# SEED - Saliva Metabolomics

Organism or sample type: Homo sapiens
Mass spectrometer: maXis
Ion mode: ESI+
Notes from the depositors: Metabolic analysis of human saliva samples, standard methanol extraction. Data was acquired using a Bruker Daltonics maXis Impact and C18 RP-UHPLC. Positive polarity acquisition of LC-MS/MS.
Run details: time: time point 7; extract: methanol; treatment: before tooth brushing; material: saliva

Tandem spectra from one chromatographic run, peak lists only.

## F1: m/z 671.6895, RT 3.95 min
70.0658=0.174|110.0725=0.035|115.0881=0.050|120.0788=0.036|136.0759=0.144|166.0865=0.053|183.1497=0.038|195.1130=0.046|209.0918=0.034|212.1393=0.129|226.1193=0.123|252.1380=0.042|263.1393=1.000|264.1428=0.159|268.1416=0.069|295.1763=0.064|323.1722=0.203|366.2201=0.033|376.1848=0.050|434.2781=0.047|448.2324=0.040|462.2658=0.036|496.7538=0.041|497.2556=0.057|505.3094=0.033|560.3021=0.033|573.7950=0.207|574.2929=0.108|574.7910=0.044|585.3032=0.083|586.3049=0.040|622.3184=0.048|622.8220=0.046|664.8636=0.140|665.3678=0.101|665.8683=0.047

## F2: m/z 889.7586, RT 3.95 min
70.0643=0.037|101.0714=0.046|130.0509=0.039|136.0755=0.186|147.0758=0.154|183.1488=0.041|198.1235=0.048|211.1456=0.042|226.1193=0.169|227.1053=0.083|233.1290=0.091|244.1298=1.000|245.1324=0.128|261.1241=0.067|278.1155=0.048|278.1495=0.062|292.1306=0.028|354.1785=0.048|355.1632=0.196|356.1648=0.031|374.2077=0.040|389.1832=0.312|390.1861=0.061|446.2072=0.038|486.2336=0.052|503.2624=0.037|565.2966=0.035|599.3190=0.031|614.2956=0.112|615.2908=0.055|632.3029=0.093|728.3604=0.041|777.3619=0.027|857.4167=0.103|858.4208=0.058|886.3734=0.061

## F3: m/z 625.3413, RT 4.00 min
70.0650=0.024|116.0706=0.045|120.0810=0.079|126.0550=0.052|136.0753=0.021|155.0829=0.023|167.1172=0.022|195.1126=0.039|226.1178=0.039|233.1284=0.045|318.1416=0.019|323.1724=0.018|324.2029=0.028|338.2008=0.052|338.6993=0.024|341.1811=0.022|368.2040=0.026|372.7294=0.019|386.7281=0.055|387.2256=0.036|389.2182=0.020|393.9717=0.040|413.9793=0.022|420.2213=0.027|435.2536=0.028|438.2345=0.045|439.2396=0.022|455.9887=0.020|475.9901=0.027|477.9883=0.056|535.2838=0.028|536.2874=0.023|540.0053=0.131|558.0143=0.031|622.0276=1.000|623.0309=0.226

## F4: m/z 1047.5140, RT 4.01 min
70.0662=0.031|115.0868=0.053|136.0746=0.040|147.0765=0.124|169.1341=0.044|226.1195=0.138|227.1035=0.104|233.1297=0.035|244.1292=1.000|245.1326=0.111|261.1202=0.062|278.1506=0.045|279.1335=0.080|354.1791=0.052|355.1602=0.097|372.1871=0.033|374.2109=0.035|389.1823=0.195|390.1872=0.033|446.2059=0.033|486.2316=0.035|551.2830=0.030|599.3184=0.034|614.2917=0.093|615.2908=0.043|632.3034=0.059|643.3575=0.037|680.3285=0.033|680.8209=0.033|728.3564=0.050|728.8475=0.040|729.3879=0.064|778.3958=0.035|778.8925=0.031|858.4167=0.035|914.4485=0.033

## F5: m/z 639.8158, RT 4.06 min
70.0657=0.166|101.0701=0.030|120.0806=0.033|126.0549=0.040|136.0762=0.105|155.0816=0.033|181.0959=0.035|183.1497=0.036|188.1067=0.063|195.1132=0.065|209.0912=0.037|212.1385=0.091|226.1191=0.099|233.1290=0.142|252.1342=0.075|259.1427=0.031|261.1224=0.081|263.1389=1.000|264.1428=0.147|323.1701=0.233|337.2265=0.040|365.2153=0.081|373.1885=0.035|397.2163=0.048|408.2634=0.038|415.2001=0.033|434.2776=0.055|436.2557=0.077|462.2702=0.085|486.2332=0.044|505.3154=0.104|533.3073=0.240|534.3078=0.054|585.3011=0.138|586.2988=0.034|625.3341=0.046

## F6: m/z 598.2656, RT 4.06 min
86.0959=0.061|87.0569=0.044|91.0536=0.065|110.0712=0.229|119.0493=0.071|120.0805=0.028|123.0466=0.036|136.0756=1.000|137.0795=0.075|147.0423=0.053|165.0554=0.123|182.0805=0.134|202.0828=0.026|202.1077=0.035|217.1315=0.033|225.1001=0.046|235.1149=0.025|241.0919=0.037|247.1285=0.045|250.1168=0.025|251.1036=0.028|258.0997=0.122|275.1263=0.125|276.1300=0.025|314.1316=0.032|327.2163=0.065|328.2180=0.026|397.6894=0.028|466.2156=0.068|466.7207=0.033|493.2176=0.031|506.7462=0.026|514.7488=0.032|542.2842=0.026|588.2797=0.067|588.7815=0.062

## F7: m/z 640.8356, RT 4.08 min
70.0655=0.137|101.0713=0.034|126.0547=0.034|136.0757=0.120|155.0815=0.044|166.0858=0.057|188.1069=0.041|195.1112=0.042|209.0916=0.031|212.1393=0.074|226.1181=0.097|233.1280=0.077|252.1339=0.061|261.1229=0.050|263.1387=0.996|264.1417=0.203|295.1780=0.052|305.1613=0.029|323.1710=0.212|324.1718=0.040|333.0624=1.000|334.0656=0.123|337.2226=0.053|365.2164=0.034|408.2597=0.041|415.1952=0.030|434.2762=0.056|436.2570=0.075|462.2695=0.076|505.3126=0.119|506.3151=0.030|533.3080=0.201|534.3105=0.074|585.3015=0.145|586.3048=0.057|625.3284=0.039

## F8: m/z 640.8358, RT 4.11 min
70.0656=0.136|101.0704=0.048|115.0863=0.032|126.0550=0.042|136.0755=0.113|155.0811=0.049|166.0852=0.065|188.1078=0.043|195.1131=0.042|212.1385=0.082|217.1343=0.024|226.1180=0.087|233.1273=0.072|252.1335=0.061|261.1227=0.054|263.1387=1.000|264.1415=0.174|295.1724=0.027|305.1621=0.036|323.1710=0.181|333.0622=0.025|337.2246=0.047|365.2160=0.030|408.2596=0.028|434.2761=0.059|436.2546=0.066|462.2681=0.081|463.2689=0.026|505.3121=0.109|506.3127=0.026|533.3052=0.156|534.3118=0.062|585.3006=0.131|586.3042=0.049|625.3337=0.032|626.3357=0.029

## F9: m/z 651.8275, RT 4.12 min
70.0657=0.156|110.0720=0.089|119.0497=0.031|120.0799=0.042|126.0545=0.038|133.0589=0.052|136.0761=0.534|137.0789=0.107|155.0824=0.077|166.0867=0.034|188.1084=0.035|212.1409=0.064|226.1219=0.072|231.0670=0.033|233.1284=0.241|252.1325=0.081|261.1248=0.121|263.1386=1.000|264.1422=0.159|295.1779=0.050|323.1710=0.135|337.2198=0.053|434.2716=0.038|436.2604=0.069|462.2682=0.075|505.3115=0.066|522.2729=0.053|533.3049=0.101|534.3108=0.033|570.2938=0.162|570.7957=0.103|571.2959=0.044|585.2981=0.113|607.2822=0.050|608.2809=0.038|651.8268=0.054

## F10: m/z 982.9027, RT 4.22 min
86.0971=0.119|133.0607=0.386|136.0755=1.000|217.1347=0.172|230.0791=0.138|231.0607=0.312|245.1279=0.143|248.0870=0.986|249.1221=0.186|249.1599=0.171|251.1017=0.180|259.1064=0.104|277.1174=0.211|277.1544=0.146|279.0973=0.486|356.1601=0.106|374.1704=0.116|376.1844=0.307|377.1892=0.178|392.1808=0.126|393.1426=0.140|394.1243=0.095|411.1510=0.751|412.1532=0.178|473.2382=0.311|474.2433=0.163|524.2365=0.182|570.2917=0.212|571.2974=0.133|580.2422=0.185|597.3101=0.139|667.3448=0.283|668.3467=0.202|684.3015=0.103|861.4448=0.329|862.4504=0.236

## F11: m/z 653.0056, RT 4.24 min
70.0648=0.305|98.0597=0.226|110.0719=0.189|120.0797=0.723|126.0568=0.206|129.1013=0.107|133.0593=0.159|136.0760=0.684|141.1008=0.147|167.1169=0.170|169.0982=0.115|181.1141=0.163|195.1126=0.521|196.1153=0.104|226.1190=0.199|244.1431=0.107|279.1325=1.000|280.1387=0.217|292.1620=0.311|295.1798=0.107|323.1691=0.237|361.2225=0.128|376.1856=0.607|377.1849=0.157|389.2158=0.620|390.2175=0.186|394.2127=0.149|458.2728=0.153|473.2406=0.560|474.2401=0.124|486.2680=0.129|548.2764=0.107|567.2976=0.106|570.2910=0.405|571.2927=0.129|575.2983=0.223

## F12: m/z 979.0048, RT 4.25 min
126.0542=0.123|133.0607=0.203|136.0754=0.788|167.1197=0.135|195.1106=0.169|217.1352=0.161|230.0761=0.149|231.0608=0.239|245.1281=0.185|248.0872=0.520|249.1236=0.210|251.1030=0.145|277.1158=0.177|277.1546=0.130|279.0973=0.308|279.1335=0.286|376.1865=0.766|377.1885=0.212|394.2061=0.177|411.1503=0.525|473.2382=0.912|474.2388=0.311|548.2827=0.214|548.7864=0.166|570.2899=0.669|571.2930=0.207|580.2398=0.158|596.8094=0.338|597.3094=0.219|645.3367=0.166|667.3424=0.833|668.3459=0.349|764.3932=0.191|861.4497=1.000|862.4508=0.434|863.4485=0.130

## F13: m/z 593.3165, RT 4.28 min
86.0956=0.161|110.0713=0.240|120.0805=0.844|121.0836=0.056|132.1014=0.210|136.0749=0.296|155.0823=0.131|166.0589=0.111|186.0876=0.055|207.1234=0.286|235.1176=1.000|236.1241=0.066|245.1855=0.074|249.1228=0.674|250.1249=0.114|252.1467=0.069|268.1640=0.155|273.1324=0.138|277.1179=0.566|278.1211=0.089|301.1288=0.107|318.1462=0.075|330.1880=0.068|348.2028=0.140|369.1541=0.059|370.1884=0.059|390.2016=0.070|398.1793=0.256|399.1865=0.067|399.2584=0.194|455.2064=0.057|477.2448=0.063|483.2679=0.054|511.2696=0.089|552.2530=0.177|562.3216=0.076

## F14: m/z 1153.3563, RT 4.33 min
70.0648=0.046|195.1122=0.049|264.1708=0.034|279.1332=1.000|280.1367=0.161|544.2731=0.088|545.2768=0.035|641.3270=0.058|662.3602=0.054|662.8632=0.033|738.3800=0.033|784.7397=0.036|817.7571=0.039|818.0922=0.050|818.4274=0.044|835.4303=0.105|836.4332=0.058|836.9451=0.045|837.4423=0.039|850.7778=0.033|875.4588=0.057|875.9624=0.058|885.4709=0.057|885.9689=0.050|886.4697=0.033|933.9910=0.042|934.4981=0.056|940.5092=0.033|941.0091=0.033|982.5217=0.062|983.0213=0.078|983.5240=0.041|1079.5730=0.106|1080.0740=0.136|1080.5771=0.116|1081.0796=0.046

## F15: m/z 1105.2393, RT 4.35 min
70.0654=0.104|126.0543=0.068|167.1175=0.110|195.1127=0.152|264.1703=0.127|279.1329=0.309|302.1466=0.061|361.2224=0.080|376.1854=0.969|377.1884=0.203|473.2381=1.000|474.2408=0.271|570.2902=0.537|571.2930=0.192|575.2988=0.061|667.3417=0.522|668.3462=0.174|714.3823=0.151|714.8788=0.156|764.3945=0.113|785.0674=0.094|785.4072=0.078|817.7613=0.129|818.0899=0.198|818.4266=0.134|850.1074=0.087|850.4436=0.154|850.7803=0.096|851.1132=0.065|861.4467=0.639|862.4508=0.302|863.4531=0.107|875.4575=0.137|875.9596=0.138|1026.5339=0.067|1105.2419=0.112

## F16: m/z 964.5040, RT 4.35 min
70.0653=0.116|126.0540=0.167|155.0819=0.076|167.1175=0.131|195.1117=0.225|264.1698=0.079|279.1329=0.251|302.1503=0.147|323.1699=0.247|331.1768=0.140|361.2181=0.097|376.1858=1.000|377.1881=0.202|400.2109=0.136|400.7130=0.082|430.2431=0.197|448.7378=0.116|456.2219=0.078|458.2397=0.189|468.2581=0.090|473.2388=0.874|474.2435=0.383|475.2451=0.108|503.7791=0.122|561.2914=0.087|570.2896=0.471|571.2941=0.182|603.2880=0.078|664.8555=0.109|667.3425=0.507|668.3418=0.287|702.3555=0.140|764.3955=0.115|815.9329=0.077|861.4474=0.458|862.4512=0.264

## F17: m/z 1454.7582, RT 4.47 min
226.1190=0.035|264.1693=0.043|341.1824=0.050|420.2222=0.046|438.2332=0.220|439.2367=0.053|517.2751=0.039|535.2863=0.376|536.2886=0.119|614.3265=0.139|615.3297=0.058|632.3375=0.259|633.3402=0.097|729.3897=1.000|730.3935=0.427|731.3953=0.116|732.3849=0.026|876.4581=0.111|877.4592=0.066|1167.0031=0.035|1167.2004=0.028|1167.3995=0.031|1226.6328=0.027|1258.6624=0.027|1258.9924=0.075|1259.3313=0.085|1259.6628=0.068|1259.9990=0.035|1444.4310=0.032|1444.7627=0.047|1445.0966=0.034|1448.7623=0.046|1449.0134=0.048|1449.2556=0.038|1449.5103=0.033|1454.7578=0.382

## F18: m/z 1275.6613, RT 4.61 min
126.0544=0.204|167.1174=0.171|195.1123=0.250|233.1279=0.158|261.1223=0.146|302.1495=0.156|438.2332=0.406|439.2360=0.159|535.2847=0.530|536.2874=0.188|575.2957=0.137|614.3287=0.236|632.3368=0.407|633.3419=0.176|696.3701=0.799|697.3698=0.373|702.3580=0.139|729.3906=1.000|730.3930=0.412|811.4114=0.147|860.4461=0.162|860.9456=0.196|1018.5291=0.287|1019.5324=0.158|1024.5225=0.349|1025.5280=0.192|1056.8824=0.236|1057.2150=0.262|1057.5529=0.199|1121.2504=0.334|1121.5848=0.820|1121.9177=0.879|1122.2544=0.709|1122.5863=0.421|1122.9227=0.164|1275.6492=0.207

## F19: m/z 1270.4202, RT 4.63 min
126.0542=0.128|195.1116=0.142|226.1178=0.107|264.1707=0.099|302.1494=0.125|323.1714=0.100|341.1816=0.123|438.2332=0.455|439.2363=0.115|535.2856=0.601|536.2883=0.200|575.2982=0.104|614.3277=0.215|615.3321=0.100|632.3372=0.358|633.3420=0.151|662.3605=0.108|662.8638=0.109|696.3677=0.494|697.3719=0.237|729.3896=1.000|730.3930=0.509|731.3969=0.126|811.4122=0.108|860.4453=0.110|860.9451=0.120|876.4578=0.126|1018.5323=0.179|1019.5329=0.118|1024.5214=0.194|1025.5215=0.130|1121.2520=0.119|1121.5847=0.257|1121.9194=0.296|1122.2554=0.203|1209.6410=0.100

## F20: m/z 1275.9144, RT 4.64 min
126.0548=0.257|167.1176=0.122|195.1122=0.247|233.1287=0.157|261.1220=0.126|302.1497=0.160|323.1691=0.126|341.1810=0.130|438.2334=0.384|535.2850=0.508|536.2874=0.166|614.3271=0.236|632.3364=0.400|696.3693=0.850|697.3747=0.347|729.3906=1.000|730.3939=0.445|811.4102=0.151|860.4473=0.125|860.9470=0.201|1018.5299=0.233|1019.5295=0.145|1024.5188=0.250|1025.5239=0.187|1056.5503=0.121|1056.8842=0.210|1057.2201=0.194|1057.5527=0.218|1121.2483=0.238|1121.5864=0.602|1121.9182=0.700|1122.2529=0.517|1122.5896=0.314|1122.9226=0.220|1127.2445=0.125|1275.9069=0.128

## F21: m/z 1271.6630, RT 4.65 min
126.0547=0.157|195.1122=0.214|226.1182=0.123|302.1494=0.163|341.1817=0.121|420.2224=0.115|438.2336=0.454|439.2346=0.116|535.2859=0.512|536.2886=0.174|614.3270=0.211|632.3378=0.348|633.3408=0.148|696.3696=0.515|697.3725=0.244|702.3588=0.111|729.3908=1.000|730.3929=0.430|731.3977=0.122|810.9120=0.144|811.4152=0.127|860.4446=0.138|860.9485=0.127|876.4619=0.119|1018.5315=0.231|1019.5370=0.115|1024.5254=0.238|1025.5243=0.147|1056.8839=0.127|1057.2198=0.125|1121.2517=0.178|1121.5878=0.384|1121.9209=0.342|1122.2570=0.260|1122.5907=0.161|1209.6434=0.111

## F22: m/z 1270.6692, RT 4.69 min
126.0539=0.108|136.0758=0.118|167.1175=0.186|195.1137=0.308|226.1183=0.164|261.1242=0.103|264.1687=0.112|302.1460=0.119|323.1689=0.129|331.1779=0.107|420.2262=0.142|438.2326=0.614|439.2338=0.180|535.2864=0.626|536.2849=0.180|614.3281=0.265|632.3387=0.425|633.3384=0.156|662.3604=0.147|662.8634=0.118|696.3685=0.600|697.3707=0.196|729.3892=1.000|730.3922=0.430|811.4142=0.103|876.4562=0.102|1018.5264=0.172|1019.5266=0.129|1024.5189=0.195|1057.2175=0.125|1121.2500=0.153|1121.5848=0.335|1121.9204=0.303|1122.2572=0.197|1122.5892=0.125|1209.6415=0.146

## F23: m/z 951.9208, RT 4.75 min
86.0964=0.191|91.0545=0.049|110.0717=0.149|119.0480=0.047|120.0802=0.515|129.1012=0.099|130.0643=0.048|136.0754=1.000|137.0780=0.102|159.0797=0.072|187.0709=0.072|199.1794=0.084|201.1232=0.103|212.1023=0.180|226.1177=0.058|227.1741=0.043|230.0743=0.040|235.1050=0.040|250.1166=0.039|263.1021=0.044|279.0962=0.068|285.1345=0.040|293.1158=0.038|297.1909=0.110|302.0968=0.041|325.1843=0.070|603.2716=0.077|612.7814=0.062|669.3440=0.049|718.3297=0.129|718.8297=0.051|733.3727=0.047|774.8705=0.103|775.3745=0.076|789.9126=0.050|790.4102=0.039

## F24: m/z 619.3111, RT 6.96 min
125.9899=0.027|135.0019=0.018|207.9849=0.027|245.9381=0.019|289.9443=0.077|290.9291=0.033|291.9425=0.021|311.9513=0.021|329.9576=0.039|331.9578=0.057|333.9470=0.026|351.9606=0.046|352.9637=0.023|373.9595=0.026|393.9709=0.167|395.1840=0.025|395.9664=0.040|413.9798=0.086|414.9636=0.027|415.9715=0.089|416.9680=0.039|455.9887=0.122|456.9813=0.029|457.9813=0.043|475.9969=0.145|477.9903=0.326|494.0257=0.019|499.3616=0.044|500.3563=0.025|540.0070=0.749|541.0092=0.043|558.0170=0.239|602.0254=0.020|619.3107=1.000

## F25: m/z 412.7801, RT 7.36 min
81.0723=0.045|86.0969=0.178|125.0016=0.053|162.9489=0.066|163.0137=0.061|166.0629=0.088|180.9588=0.055|184.0762=0.059|198.9680=0.065|264.2692=0.065|319.1969=0.458|320.1990=0.157|321.2148=0.118|323.2320=0.048|337.2058=1.000|338.2099=0.250|339.2244=0.095|341.2390=0.158|355.2158=0.079|357.2338=0.040|359.2491=0.071|362.2633=0.096|362.7626=0.083|365.2440=0.039|371.2667=0.092|371.7688=0.053

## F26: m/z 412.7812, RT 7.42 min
86.0985=0.154|125.0007=0.098|162.9440=0.103|163.0155=0.176|166.0652=0.066|184.0756=0.087|198.9694=0.112|216.9789=0.070|264.2706=0.118|319.1991=0.676|320.2020=0.051|321.2069=0.060|323.2342=0.093|337.2068=1.000|338.2134=0.297|339.2234=0.160|341.2366=0.093|355.2173=0.176|359.2535=0.147|362.2583=0.049|371.2610=0.070|371.7657=0.058|372.2708=0.055|380.2747=0.052

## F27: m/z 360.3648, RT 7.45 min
91.0551=0.588|92.0583=0.047|268.3018=1.000|269.3052=0.160|360.3662=0.977

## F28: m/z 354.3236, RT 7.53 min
86.0958=0.223|98.9865=0.053|125.0000=0.137|184.0757=1.000|256.2642=0.112|264.2726=0.569|265.2722=0.097

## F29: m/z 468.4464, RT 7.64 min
81.0717=0.023|84.0820=0.021|85.0646=0.035|102.0936=0.093|123.1184=0.034|128.1081=0.029|166.0618=0.016|184.1702=0.021|282.2839=0.014|311.2987=0.736|312.3007=0.163|313.3002=0.014|328.3246=0.127|329.3300=0.028|335.1667=0.019|368.3560=1.000|369.3586=0.225|370.3625=0.039|394.3698=0.012|412.3837=0.020|468.4461=0.480

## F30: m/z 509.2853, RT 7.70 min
362.7659=0.006|371.7721=0.005|376.1807=0.008|377.1823=0.008|397.1602=0.015|453.2219=0.109|454.2257=0.035|507.3302=0.010|507.4379=0.005|509.2856=1.000

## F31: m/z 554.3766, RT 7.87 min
299.2000=0.097|321.2223=0.029|369.3406=0.035|447.2994=0.031|506.3470=0.030|551.6342=0.061|554.3776=1.000

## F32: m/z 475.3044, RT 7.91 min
147.1190=0.029|175.0230=0.040|251.0499=0.880|252.0545=0.125|253.0557=0.023|269.0607=0.024|307.1146=0.976|308.1178=0.188|309.1181=0.023|363.1776=1.000|364.1817=0.273|365.1825=0.035|419.2394=0.051|475.3028=0.028

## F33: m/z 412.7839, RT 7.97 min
81.0712=0.048|86.0999=0.128|125.0032=0.101|163.0177=0.199|181.0296=0.052|184.0808=0.101|201.0794=0.052|319.1994=0.529|320.2024=0.138|321.2118=0.063|324.2352=0.059|337.2110=1.000|338.2172=0.159|339.2210=0.071|341.2411=0.058|355.2213=0.102|359.2536=0.090

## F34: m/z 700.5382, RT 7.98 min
95.0862=0.013|125.0018=0.019|184.0764=1.000|185.0793=0.028|266.2891=0.023|279.2744=0.039|337.2795=0.224|338.2827=0.068|339.2948=0.143|340.2987=0.039|364.2663=0.056|365.2703=0.014|559.5183=0.017|561.5383=0.011

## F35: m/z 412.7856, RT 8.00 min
86.0974=0.190|109.1058=0.054|125.0030=0.202|162.9483=0.096|163.0176=0.228|198.9734=0.070|319.1992=0.476|320.2017=0.133|321.2099=0.059|323.1873=0.058|323.2285=0.068|337.2103=1.000|338.2144=0.143|339.2115=0.066|341.2505=0.125|355.2253=0.203|359.2511=0.088

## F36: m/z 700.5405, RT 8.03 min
86.0991=0.011|95.0872=0.018|97.1008=0.011|121.1040=0.015|125.0015=0.014|135.1194=0.021|149.1347=0.013|163.1515=0.013|184.0765=1.000|185.0799=0.044|263.2407=0.011|266.2903=0.022|279.2720=0.037|337.2798=0.241|338.2828=0.067|339.2950=0.227|340.2973=0.051|364.2680=0.094|365.2709=0.012|559.5190=0.011|561.5280=0.011

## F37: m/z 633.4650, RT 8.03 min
140.0689=0.038|153.9289=0.037|167.0383=0.029|630.5599=0.026|631.5874=0.027|633.4673=1.000

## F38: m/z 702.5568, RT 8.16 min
83.0883=0.010|95.0873=0.023|109.1035=0.012|121.1028=0.015|123.1181=0.015|125.0031=0.025|135.1195=0.015|155.0130=0.010|184.0770=1.000|185.0798=0.052|265.2565=0.017|266.2896=0.033|279.2728=0.047|280.2756=0.017|337.2802=0.181|338.2852=0.035|339.2966=0.331|340.3002=0.065|364.2677=0.067|365.2723=0.013|559.5158=0.012|561.5361=0.015

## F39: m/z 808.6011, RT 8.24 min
81.0731=0.013|86.0990=0.065|95.0877=0.013|109.1031=0.015|123.1193=0.011|125.0031=0.020|146.9850=0.582|147.9884=0.014|164.9950=0.021|184.0773=1.000|185.0809=0.041|208.0027=0.033|263.2422=0.015|267.2749=0.010|465.2473=0.030|469.2811=0.015|502.3409=0.016|506.3721=0.012|603.5491=0.193|604.5505=0.085|605.5620=0.022|625.5295=0.456|626.5342=0.213|627.5357=0.046|749.5262=0.365|750.5286=0.192|751.5308=0.041|752.5359=0.011|808.6000=0.625

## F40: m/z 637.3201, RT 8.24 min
83.0521=0.011|147.1198=0.063|227.0555=0.013|239.0512=0.033|295.1170=0.027|337.0308=0.249|338.0357=0.036|355.0446=0.014|393.0952=0.307|394.0988=0.058|395.1010=0.013|449.1591=0.014|469.1276=0.077|470.1350=0.016|525.1929=0.347|526.1951=0.099|527.2024=0.015|581.2552=1.000|582.2585=0.304|583.2615=0.052|584.2634=0.014|637.3170=0.310
